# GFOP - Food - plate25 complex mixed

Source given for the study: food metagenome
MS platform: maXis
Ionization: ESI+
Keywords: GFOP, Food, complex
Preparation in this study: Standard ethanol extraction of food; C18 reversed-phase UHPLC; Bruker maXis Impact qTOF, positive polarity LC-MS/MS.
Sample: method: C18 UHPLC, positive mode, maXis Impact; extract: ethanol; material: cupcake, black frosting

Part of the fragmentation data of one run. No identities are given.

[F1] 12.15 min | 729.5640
peak_mz,INTENSITY
293.208,119
321.238,49
447.308,80
448.313,47
613.484,51
641.511,43
685.437,330
686.440,135
687.450,27
727.551,86
729.565,999

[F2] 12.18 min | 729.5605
peak_mz,INTENSITY
293.209,26
319.225,26
321.240,116
322.245,16
409.331,28
425.331,17
437.365,20
447.309,73
448.313,31
641.506,47
642.510,42
685.439,166
686.439,103
687.444,20
727.463,18
727.547,57
729.565,999

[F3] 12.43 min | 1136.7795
peak_mz,INTENSITY
283.262,86
311.294,73
1136.773,999

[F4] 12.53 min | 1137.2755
peak_mz,INTENSITY
283.261,80
284.262,44
311.296,49
1137.281,999

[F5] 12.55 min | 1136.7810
peak_mz,INTENSITY
283.261,167
284.268,45
311.291,65
1136.778,999

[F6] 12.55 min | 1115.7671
peak_mz,INTENSITY
283.261,143
311.294,83
1115.768,999

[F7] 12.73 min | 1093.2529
peak_mz,INTENSITY
283.262,69
311.294,33
1093.251,999

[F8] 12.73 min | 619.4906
peak_mz,INTENSITY
377.269,114
393.967,215
413.966,137
415.971,161
455.985,149
475.998,185
477.997,218
540.002,454
541.018,123
558.021,296
617.519,289
619.495,999

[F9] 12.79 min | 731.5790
peak_mz,INTENSITY
293.207,69
321.233,77
475.338,115
615.496,47
729.558,75
731.581,999

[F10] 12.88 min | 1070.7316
peak_mz,INTENSITY
283.259,64
284.270,54
1070.737,999

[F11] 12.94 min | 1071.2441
peak_mz,INTENSITY
283.263,109
1071.241,999
